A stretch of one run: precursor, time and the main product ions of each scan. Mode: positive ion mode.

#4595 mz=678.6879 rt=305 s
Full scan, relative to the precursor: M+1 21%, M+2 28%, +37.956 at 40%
n|m/z|INTENSITY
1|54.0048|4
2|99.8517|4
3|107.0739|9
4|176.8821|22
5|178.8746|17
6|180.0249|4
7|180.8819|9
8|183.0602|4
9|195.1019|4
10|197.8223|4
11|205.2437|4
12|206.9465|4
13|222.8275|4
14|228.0881|4
15|245.0252|4
16|276.8426|4
17|295.6816|4
18|454.7202|23
19|456.7183|17
20|508.6866|9
21|510.6854|100
22|554.6884|17

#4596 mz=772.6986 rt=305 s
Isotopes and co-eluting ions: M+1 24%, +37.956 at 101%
n|m/z|INTENSITY
1|176.8784|30
2|341.2499|8
3|370.7620|8
4|412.7837|8
5|414.7906|8
6|416.7793|8
7|452.7085|21
8|468.7470|17
9|470.7452|47
10|508.6866|36
11|510.6886|17
12|512.7614|12
13|514.7555|12
14|550.7039|100
15|552.7010|44
16|566.7451|8
17|568.7207|43
18|570.7200|8
19|590.6663|8
20|606.6624|34
21|648.6609|12
22|650.6920|12

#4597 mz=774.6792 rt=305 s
n|m/z|INTENSITY
1|176.8803|40
2|178.8802|15
3|311.0030|10
4|449.0262|10
5|452.7265|10
6|454.7142|32
7|470.7391|10
8|472.7537|20
9|499.4449|10
10|508.6897|65
11|510.6886|43
12|512.7455|10
13|550.7104|25
14|552.7010|100
15|554.7116|20
16|568.7241|10
17|570.7200|20
18|590.6322|41
19|592.6320|15
20|606.6624|84
21|608.6786|41
22|650.6812|32

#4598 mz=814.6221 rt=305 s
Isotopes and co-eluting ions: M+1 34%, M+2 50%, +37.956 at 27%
n|m/z|INTENSITY
1|176.8784|53
2|178.8783|19
3|286.2702|12
4|496.7851|12
5|510.6949|12
6|512.6723|12
7|550.7534|19
8|552.7770|12
9|556.6729|12
10|590.6322|25
11|591.6402|12
12|592.6388|57
13|594.6419|19
14|599.1880|12
15|600.1929|12
16|608.6821|19
17|610.6636|31
18|646.6044|100
19|648.6323|12
20|669.3289|12
21|690.6090|47
22|708.6411|12

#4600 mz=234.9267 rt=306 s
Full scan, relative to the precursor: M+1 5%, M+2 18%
n|m/z|INTENSITY
1|65.8944|20
2|77.0728|20
3|78.0978|20
4|112.0471|20
5|115.0345|20
6|136.9435|100
7|148.0934|20
8|150.9201|17
9|153.9043|17
10|154.1241|17
11|156.0510|20
12|159.0214|17
13|160.8788|17
14|161.8410|17
15|163.2044|17
16|164.1574|17
17|165.9883|17
18|168.0224|17
19|176.8821|40
20|178.8783|60
21|211.8148|20
22|228.8847|20

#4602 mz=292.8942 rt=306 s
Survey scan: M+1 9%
n|m/z|INTENSITY
1|82.8668|6
2|94.9313|100
3|96.9313|50
4|97.9746|6
5|101.0419|6
6|125.0486|6
7|156.8807|6
8|176.8840|56
9|190.1342|5
10|193.1731|5
11|194.8860|6
12|194.9979|5
13|195.1137|5
14|195.8210|5
15|196.1653|5
16|198.0912|5
17|198.9228|5
18|200.0065|6
19|200.1337|5
20|202.1748|6
21|247.8270|13
22|291.2686|6

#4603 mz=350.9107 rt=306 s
n|m/z|INTENSITY
1|77.9215|25
2|94.9327|100
3|135.1405|25
4|136.9468|25
5|140.1726|25
6|148.9292|25
7|176.8840|75
8|178.8783|25
9|179.9758|25
10|220.9977|21
11|221.1753|21
12|222.9240|21
13|223.2262|21
14|224.2752|21
15|226.1734|21
16|227.8356|21
17|248.8125|25
18|251.7964|25
19|252.9327|50
20|274.8260|25
21|283.7671|25
22|335.2894|25

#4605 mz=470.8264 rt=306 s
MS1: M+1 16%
n|m/z|INTENSITY
1|64.0930|2
2|102.0076|4
3|136.9435|4
4|138.9457|2
5|148.0028|2
6|176.8821|100
7|178.8802|4
8|181.9078|2
9|192.9154|2
10|201.8592|2
11|209.1459|2
12|217.0626|4
13|236.8970|4
14|254.1411|2
15|298.8413|2
16|312.9243|2
17|314.8016|4
18|315.9821|2
19|316.7995|7
20|343.8353|2
21|357.2355|2
22|364.0062|2

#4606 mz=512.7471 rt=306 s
n|m/z|INTENSITY
1|50.0391|7
2|60.0499|7
3|71.9256|7
4|73.9600|7
5|77.0630|7
6|126.0343|7
7|136.9485|7
8|140.1443|7
9|147.9583|7
10|150.0788|7
11|172.8106|7
12|176.8803|100
13|178.8764|29
14|229.2314|7
15|232.8029|7
16|234.9241|15
17|238.8348|7
18|244.9108|7
19|314.8016|29
20|316.7970|22
21|370.7592|29
22|414.7562|37

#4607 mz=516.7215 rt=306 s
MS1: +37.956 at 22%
n|m/z|INTENSITY
1|92.0128|7
2|92.8803|7
3|118.9655|15
4|134.0627|7
5|176.8803|100
6|178.8783|36
7|203.8408|7
8|205.1994|7
9|212.2016|7
10|215.2319|7
11|220.8933|7
12|222.9072|7
13|237.9365|7
14|258.2260|7
15|276.8940|15
16|288.1446|7
17|298.8145|15
18|316.7970|15
19|320.9000|15
20|416.7564|15
21|418.7527|15
22|454.7202|15

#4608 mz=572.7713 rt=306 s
n|m/z|INTENSITY
1|58.9237|8
2|76.0926|8
3|104.1206|8
4|126.8402|8
5|152.0271|8
6|155.0029|8
7|176.8803|100
8|178.8802|24
9|180.8763|8
10|188.8515|8
11|207.0597|8
12|210.2448|8
13|220.8327|8
14|256.2042|8
15|266.8607|8
16|278.9699|24
17|314.7941|92
18|332.8030|46
19|370.7701|24
20|374.8186|16
21|376.8183|32
22|412.7809|24

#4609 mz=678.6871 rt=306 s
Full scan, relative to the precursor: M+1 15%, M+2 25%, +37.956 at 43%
n|m/z|INTENSITY
1|66.8883|5
2|111.9058|5
3|147.0741|5
4|174.8878|5
5|176.8821|15
6|178.8858|5
7|229.2570|5
8|259.1550|5
9|261.7656|5
10|314.7991|10
11|316.7845|5
12|332.8005|5
13|372.7563|5
14|375.2840|5
15|452.7235|10
16|454.7232|26
17|456.7213|31
18|458.7177|10
19|492.8680|10
20|510.6886|100
21|512.6850|10
22|554.7050|10

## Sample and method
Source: Homo sapiens
Acquired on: ABI Sciex 6600 TripleTOF
Study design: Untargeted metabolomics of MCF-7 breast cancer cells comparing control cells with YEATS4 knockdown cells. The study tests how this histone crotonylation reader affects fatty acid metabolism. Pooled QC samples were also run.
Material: breast cancer cells
Strain: MCF-7
Genotype: wild type
This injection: treatment: Wild-type; chromatography: Reversed phase; ACQUITY UPLC BEH Amide (100 x 2.1mm,1.7um)
Project: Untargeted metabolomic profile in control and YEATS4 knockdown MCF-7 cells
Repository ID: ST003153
